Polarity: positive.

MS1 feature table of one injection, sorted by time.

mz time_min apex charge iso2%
484.813 3.82 8.0e3 2 -
742.713 3.82 7.1e3 - -
634.729 3.82 7.0e3 3 -
720.723 3.82 6.9e3 - -
486.049 3.82 6.6e3 2 -
486.301 3.82 6.5e3 - -
954.063 3.82 5.8e3 2 -
726.459 3.82 5.7e3 - -
544.348 3.82 5.1e3 1 -
480.556 3.82 4.9e3 2 -
480.805 3.82 4.9e3 - -
399.772 3.82 3.6e3 - -
526.334 3.82 3.3e3 - -
951.587 3.83 1.7e4 2 -
508.326 3.83 1.4e4 1 -
758.409 3.83 1.2e4 1 -
398.763 3.83 4.5e3 - -
481.792 3.83 3.2e3 2 -
770.427 3.83 2.1e4 1 -
976.080 3.83 5.7e3 2 -
491.562 3.83 5.4e3 2 -
643.725 3.83 4.3e3 3 -
315.177 3.83 3.6e3 - -
655.080 3.84 3.7e4 3 -
973.601 3.84 1.7e4 2 -
758.568 3.84 1.4e4 - -
495.818 3.84 1.2e4 2 -
496.070 3.84 1.1e4 - -
497.308 3.84 8.4e3 - -
497.056 3.84 8.3e3 2 -
491.814 3.84 6.5e3 - -
649.406 3.84 5.7e3 3 -
171.992 3.84 3.5e3 - -
650.080 3.84 3.4e3 - -
492.798 3.84 3.3e3 - -
656.731 3.84 1.5e4 3 -
508.316 3.84 1.2e4 - -
658.400 3.84 4.0e3 3 -
669.756 3.85 3.3e4 3 -
995.617 3.85 1.6e4 2 -
507.078 3.85 1.4e4 - -
506.825 3.85 1.4e4 2 -
671.407 3.85 1.3e4 3 -
508.062 3.85 9.9e3 2 -
502.568 3.85 6.7e3 2 -
502.820 3.85 6.3e3 - -
231.907 3.85 5.7e3 - -
998.091 3.85 5.7e3 2 -
503.805 3.85 3.8e3 - -
507.577 3.85 3.6e3 - -
673.063 3.85 3.4e3 3 -
664.080 3.85 4.6e3 3 -
509.558 3.85 3.6e3 - -
519.319 3.86 1.3e4 - -
686.081 3.86 1.2e4 3 -
513.825 3.86 7.6e3 - -
513.575 3.86 6.5e3 2 -
740.475 3.86 3.5e4 1 -
684.431 3.86 3.1e4 3 -
517.833 3.86 1.6e4 2 -
518.085 3.86 1.6e4 - -
756.947 3.86 1.3e4 - -
519.070 3.86 1.2e4 2 -
576.930 3.86 1.1e4 - -
678.757 3.86 4.2e3 3 -
518.584 3.86 3.8e3 - -
514.813 3.86 3.7e3 - -
482.307 3.86 3.6e3 - -
515.063 3.86 3.4e3 - -
772.423 3.87 5.8e4 1 10
736.270 3.87 3.8e4 - -
576.807 3.87 3.5e4 1 -
386.711 3.87 2.4e4 2 -
320.671 3.87 1.8e4 2 -
716.730 3.87 1.4e4 - -
558.605 3.87 1.3e4 - -
736.603 3.87 1.2e4 - -
409.714 3.87 6.8e3 2 -
520.566 3.87 3.9e3 - -
520.315 3.87 3.9e3 - -
739.839 3.87 3.4e3 - -
688.078 3.87 3.1e3 - -
699.107 3.87 3.2e4 3 -
529.090 3.87 2.3e4 - -
528.838 3.87 2.0e4 2 -
530.326 3.87 1.4e4 1 -
530.077 3.87 1.3e4 2 -
529.337 3.87 1.2e4 - -
700.758 3.87 1.1e4 3 -
524.834 3.87 8.4e3 - -
524.581 3.87 7.5e3 2 -
529.589 3.87 5.2e3 - -
693.431 3.87 3.4e3 3 -
525.820 3.88 3.8e3 2 -
536.824 3.88 3.6e3 2 -
526.069 3.88 3.4e3 - -
540.096 3.88 2.5e4 - -
535.840 3.88 8.8e3 - -
540.595 3.88 7.9e3 - -
531.580 3.88 4.9e3 - -
537.077 3.88 4.1e3 - -
713.781 3.89 2.9e4 3 -
539.844 3.89 2.3e4 - -
541.082 3.89 1.5e4 2 -
715.434 3.89 1.1e4 3 -
535.589 3.89 7.7e3 2 -
708.104 3.89 3.5e3 3 -
552.843 3.89 4.5e3 - -
551.103 3.90 3.3e4 - -
728.456 3.90 2.7e4 3 -
550.852 3.90 2.6e4 2 -
552.341 3.90 1.9e4 - -
552.089 3.90 1.7e4 2 -
730.108 3.90 1.3e4 3 -
546.845 3.90 1.0e4 - -
546.594 3.90 8.5e3 2 -
551.604 3.90 7.7e3 - -
553.331 3.90 6.2e3 2 -
547.833 3.90 4.5e3 2 -
548.084 3.90 4.3e3 - -
722.780 3.90 3.5e3 3 -
553.591 3.90 7.1e3 - -
562.110 3.91 4.3e4 - -
561.858 3.91 3.6e4 2 -
743.132 3.91 2.9e4 3 -
563.348 3.91 2.2e4 - -
563.097 3.91 2.2e4 2 -
744.784 3.91 1.2e4 3 -
562.611 3.91 1.1e4 - -
557.852 3.91 1.0e4 - -
557.602 3.91 8.5e3 2 -
564.343 3.91 7.8e3 2 -
563.847 3.91 6.7e3 - -
559.090 3.91 4.8e3 1 -
558.842 3.91 4.2e3 - -
737.792 3.91 3.9e3 - -
578.836 3.91 3.3e3 2 -
704.457 3.91 3.9e4 1 5
560.379 3.91 2.3e4 1 -
726.438 3.91 2.3e4 1 -
542.366 3.91 1.0e4 1 -
574.855 3.91 7.5e3 - -
573.117 3.92 4.8e4 - -
572.863 3.92 4.1e4 2 -
574.353 3.92 3.9e4 - -
757.807 3.92 3.0e4 3 -
574.103 3.92 2.5e4 2 -
759.459 3.92 1.7e4 3 -
573.617 3.92 1.3e4 - -
568.856 3.92 1.2e4 - -
754.431 3.92 1.1e4 1 -
568.608 3.92 1.0e4 2 -
575.347 3.92 9.2e3 - -
758.809 3.92 8.9e3 - -
570.097 3.92 5.0e3 1 -
589.601 3.92 3.6e3 - -
581.107 3.93 5.0e3 - -
584.123 3.93 5.5e4 - -
583.871 3.93 4.5e4 2 -
585.360 3.93 3.2e4 1 -
585.110 3.93 2.9e4 2 -
772.483 3.93 2.8e4 3 -
584.623 3.93 1.6e4 - -
579.865 3.93 1.4e4 - -
774.134 3.93 1.4e4 3 -
158.026 3.93 1.3e4 - -
579.613 3.93 9.9e3 2 -
585.861 3.93 9.1e3 2 -
508.327 3.93 6.8e3 - -
580.853 3.93 5.3e3 2 -
767.139 3.93 3.7e3 - -
600.854 3.93 3.3e3 - -
526.333 3.93 3.2e3 - -
775.790 3.93 3.2e3 - -
760.582 3.94 1.2e4 - -
586.607 3.94 1.2e4 - -
596.868 3.94 1.1e4 - -
591.859 3.94 5.6e3 2 -
784.582 3.94 5.0e3 - -
600.606 3.94 4.1e3 - -
781.817 3.94 3.3e3 - -
544.347 3.94 3.2e3 - -
594.879 3.94 5.4e4 2 -
596.367 3.94 3.8e4 - -
787.157 3.94 3.2e4 3 -
596.117 3.94 3.1e4 2 -
595.629 3.94 1.9e4 - -
590.872 3.94 1.6e4 - -
788.811 3.94 1.5e4 3 -
590.620 3.94 1.1e4 2 -
597.362 3.94 1.1e4 2 -
592.111 3.94 5.5e3 - -
786.599 3.94 5.3e3 - -
611.614 3.94 4.6e3 - -
790.466 3.94 3.9e3 - -
582.356 3.94 3.9e3 - -
782.564 3.94 3.4e3 1 -
607.372 3.95 4.4e4 1 -
803.483 3.95 1.7e4 3 -
597.613 3.95 1.3e4 - -
603.117 3.95 6.3e3 - -
622.863 3.95 4.5e3 2 -
591.372 3.95 3.9e3 - -
612.353 3.95 3.4e3 - -
480.499 3.95 3.3e3 - -
488.516 3.95 3.1e3 - -
605.885 3.95 6.0e4 2 -
801.831 3.95 3.5e4 3 -
607.123 3.95 3.5e4 2 -
606.635 3.95 2.4e4 - -
601.877 3.95 1.7e4 - -
607.874 3.95 1.4e4 2 -
601.626 3.95 1.3e4 2 -
602.865 3.95 5.7e3 2 -
489.302 3.95 5.3e3 - -
489.503 3.95 5.0e3 - -
622.618 3.95 4.8e3 - -
602.380 3.95 4.4e3 - -
593.363 3.95 3.9e3 - -
489.704 3.95 3.6e3 - -
486.102 3.95 3.5e3 - -
809.144 3.95 3.5e3 - -
490.497 3.95 3.3e3 - -
805.137 3.95 3.2e3 3 -
485.112 3.95 3.1e3 - -
618.383 3.96 5.1e4 - -
618.129 3.96 4.6e4 2 -
617.641 3.96 3.1e4 - -
612.885 3.96 2.2e4 - -
818.159 3.96 2.0e4 3 -
618.882 3.96 1.7e4 - -
608.622 3.96 1.6e4 - -
498.107 3.96 8.0e3 - -
614.127 3.96 7.7e3 - -
497.320 3.96 7.1e3 - -
498.510 3.96 5.5e3 - -
497.119 3.96 5.4e3 - -
494.704 3.96 4.5e3 - -
497.520 3.96 4.3e3 - -
493.714 3.96 4.2e3 - -
785.588 3.96 3.7e3 - -
609.126 3.96 3.6e3 - -
495.106 3.96 3.3e3 - -
816.508 3.96 4.0e4 3 -
619.374 3.96 1.5e4 2 -
818.825 3.96 1.4e4 1 -
612.633 3.96 1.4e4 2 -
498.310 3.96 8.9e3 - -
613.874 3.96 7.2e3 2 -
613.386 3.96 6.7e3 - -
494.903 3.96 5.1e3 - -
820.150 3.96 5.0e3 - -
493.919 3.96 4.4e3 - -
507.517 3.96 3.7e3 - -
399.771 3.96 3.7e3 2 -
620.126 3.96 3.6e3 - -
811.504 3.96 3.6e3 - -
604.121 3.96 3.3e3 2 -
620.609 3.96 3.2e3 - -
629.387 3.97 6.2e4 - -
629.135 3.97 4.8e4 2 -
831.185 3.97 4.6e4 3 -
628.651 3.97 3.5e4 - -
623.890 3.97 2.4e4 - -
832.837 3.97 2.2e4 3 -
629.888 3.97 1.9e4 - -
619.628 3.97 1.8e4 - -
507.117 3.97 1.6e4 - -
623.640 3.97 1.6e4 2 -
506.125 3.97 1.3e4 - -
507.317 3.97 1.0e4 - -
505.925 3.97 9.8e3 - -
506.327 3.97 9.3e3 - -
738.439 3.97 8.3e3 1 -
503.711 3.97 7.8e3 - -
624.880 3.97 7.5e3 2 -
625.128 3.97 7.0e3 - -
624.391 3.97 6.8e3 - -
502.518 3.97 6.1e3 - -
503.506 3.97 5.9e3 - -
508.314 3.97 5.6e3 - -
644.875 3.97 5.3e3 - -
604.370 3.97 5.2e3 - -
633.629 3.97 4.9e3 - -
502.921 3.97 4.8e3 - -
838.493 3.97 4.3e3 - -
634.366 3.97 3.8e3 - -
825.845 3.97 3.8e3 - -
506.526 3.97 3.6e3 - -
820.485 3.97 3.4e3 - -
630.633 3.97 2.1e4 - -
506.915 3.97 1.5e4 - -
630.883 3.97 1.2e4 - -
502.720 3.97 9.1e3 - -
508.113 3.97 8.0e3 - -
507.909 3.97 7.4e3 - -
644.630 3.97 6.3e3 - -
615.378 3.97 6.0e3 - -
834.491 3.97 5.9e3 3 -
631.136 3.97 5.1e3 - -
503.911 3.97 4.9e3 - -
622.377 3.97 4.4e3 - -
633.379 3.97 4.0e3 - -
631.864 3.97 3.6e3 - -
631.612 3.97 3.2e3 2 -
845.857 3.98 5.8e4 3 -
640.145 3.98 5.4e4 2 -
639.658 3.98 4.2e4 - -
847.513 3.98 3.0e4 3 -
634.898 3.98 2.6e4 - -
515.921 3.98 2.6e4 - -
640.896 3.98 2.5e4 2 -
514.932 3.98 2.5e4 - -
515.720 3.98 2.2e4 1 -
514.732 3.98 2.0e4 - -
634.646 3.98 2.0e4 2 -
515.131 3.98 1.8e4 - -
516.122 3.98 1.5e4 - -
516.918 3.98 1.4e4 - -
511.524 3.98 1.3e4 - -
512.516 3.98 1.1e4 - -
511.325 3.98 9.6e3 - -
636.138 3.98 9.5e3 - -
635.400 3.98 9.4e3 - -
511.727 3.98 9.3e3 - -
517.115 3.98 8.8e3 - -
512.315 3.98 8.6e3 - -
635.886 3.98 7.8e3 2 -
515.333 3.98 7.6e3 - -
512.718 3.98 7.1e3 - -
516.320 3.98 7.0e3 - -
853.166 3.98 5.1e3 - -
615.129 3.98 3.9e3 2 -
840.854 3.98 3.8e3 - -
511.928 3.98 3.8e3 - -
642.867 3.98 3.4e3 - -
516.496 3.98 3.1e3 - -
650.662 3.98 5.7e4 - -
523.739 3.98 4.7e4 - -
523.534 3.98 3.4e4 - -
523.937 3.98 3.0e4 - -
641.642 3.98 2.5e4 - -
524.138 3.98 1.3e4 - -
525.127 3.98 1.2e4 - -
521.522 3.98 1.1e4 - -
646.405 3.98 8.1e3 - -
626.383 3.98 7.9e3 - -
849.164 3.98 6.9e3 3 -
537.122 3.98 6.2e3 - -
655.881 3.98 6.1e3 2 -
851.147 3.98 5.8e3 - -
626.131 3.98 5.3e3 2 -
257.979 3.98 4.8e3 - -
642.618 3.98 4.3e3 2 -
645.373 3.98 4.1e3 - -
517.911 3.98 3.8e3 - -
853.503 3.98 3.6e3 - -
524.725 3.99 4.0e4 1 -
524.527 3.99 3.6e4 - -
862.187 3.99 3.5e4 3 -
645.904 3.99 3.4e4 - -
652.648 3.99 3.1e4 - -
524.929 3.99 2.8e4 - -
651.905 3.99 2.7e4 - -
645.651 3.99 2.3e4 2 -
520.330 3.99 2.0e4 - -
521.320 3.99 1.6e4 - -
525.522 3.99 1.6e4 - -
520.131 3.99 1.6e4 - -
525.924 3.99 1.4e4 - -
520.532 3.99 1.3e4 - -
521.119 3.99 1.2e4 - -
863.841 3.99 1.1e4 3 -
647.142 3.99 8.7e3 - -
646.890 3.99 8.5e3 2 -
653.147 3.99 7.4e3 - -
637.388 3.99 7.1e3 - -
545.927 3.99 6.9e3 - -
869.876 3.99 6.4e3 - -
653.628 3.99 6.2e3 - -
536.925 3.99 6.1e3 - -
520.732 3.99 6.1e3 - -
867.509 3.99 5.1e3 3 -
525.300 3.99 4.8e3 - -
515.511 3.99 4.4e3 - -
532.741 3.99 4.7e4 - -
533.330 3.99 4.6e4 1 -
532.341 3.99 4.5e4 - -
876.863 3.99 4.4e4 3 -
533.733 3.99 4.1e4 - -
656.910 3.99 3.9e4 - -
662.908 3.99 3.4e4 2 -
656.658 3.99 2.7e4 2 -
530.127 3.99 2.1e4 1 -
528.935 3.99 2.0e4 - -
652.897 3.99 2.0e4 - -
533.933 3.99 1.5e4 - -
878.516 3.99 1.3e4 3 -
658.150 3.99 1.2e4 - -
530.326 3.99 1.2e4 - -
